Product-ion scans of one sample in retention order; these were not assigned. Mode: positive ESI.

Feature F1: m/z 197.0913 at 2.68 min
95.047 606 | 104.039 901 | 123.046 508 | 130.998 835 | 132.843 508 | 148.103 917 | 156.954 524 | 175.050 999 | 178.968 573 | 195.101 622

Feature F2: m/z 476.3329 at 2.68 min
182.957 276 | 221.136 281 | 266.151 270 | 293.167 309 | 353.232 287 | 358.217 287 | 388.139 337 | 415.255 298 | 459.276 999 | 460.285 618

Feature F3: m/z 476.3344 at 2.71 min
133.089 188 | 195.035 225 | 208.052 191 | 327.129 178 | 408.694 188 | 414.220 178 | 428.740 218 | 431.224 201 | 458.198 174 | 459.278 999

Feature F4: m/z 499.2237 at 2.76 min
151.041 999 | 153.021 573 | 181.048 482 | 185.080 684 | 322.141 580 | 339.184 412 | 357.088 377 | 379.418 482 | 415.866 698 | 439.758 377

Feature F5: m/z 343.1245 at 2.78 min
130.051 327 | 133.008 257 | 133.036 252 | 163.079 247 | 181.049 999 | 193.089 266 | 258.088 318 | 258.990 252 | 296.100 285 | 341.190 303

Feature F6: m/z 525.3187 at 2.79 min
153.062 646 | 157.064 694 | 167.076 999 | 181.047 622 | 219.105 963 | 313.088 658 | 359.137 634 | 398.674 646 | 433.475 719 | 499.698 634

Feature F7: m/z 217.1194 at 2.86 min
129.079 617 | 129.989 592 | 131.048 629 | 136.094 629 | 146.966 493 | 174.059 555 | 180.107 679 | 181.088 518 | 200.052 629 | 215.059 999

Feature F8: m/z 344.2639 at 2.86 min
89.949 218 | 116.990 206 | 122.925 210 | 130.087 206 | 136.857 202 | 166.097 305 | 181.050 999 | 261.030 313 | 281.082 214 | 311.079 206

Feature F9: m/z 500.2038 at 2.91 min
127.043 153 | 133.098 209 | 137.099 150 | 167.068 144 | 181.051 999 | 182.060 209 | 325.087 260 | 336.000 150 | 343.104 323 | 429.120 185

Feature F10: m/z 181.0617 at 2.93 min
108.037 918 | 133.063 596 | 140.049 967 | 141.037 725 | 141.964 741 | 149.058 741 | 150.066 999 | 151.069 822 | 163.023 548 | 179.067 612

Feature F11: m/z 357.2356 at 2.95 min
105.036 549 | 113.084 589 | 121.061 549 | 202.064 549 | 202.118 519 | 216.130 699 | 258.084 579 | 319.148 599 | 355.172 948 | 355.212 999

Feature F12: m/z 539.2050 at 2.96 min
181.049 936 | 223.094 536 | 239.089 590 | 249.112 699 | 325.098 672 | 343.103 654 | 344.102 672 | 438.453 608 | 488.598 608 | 537.165 999

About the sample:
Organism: Homo sapiens
Acquired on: maXis
Sample: extract: ethanol-water (1:1); material: skin swab; method: electrospray ionization (positive), C18 reverse phase, maXis Impact; clinical group: healthy
Data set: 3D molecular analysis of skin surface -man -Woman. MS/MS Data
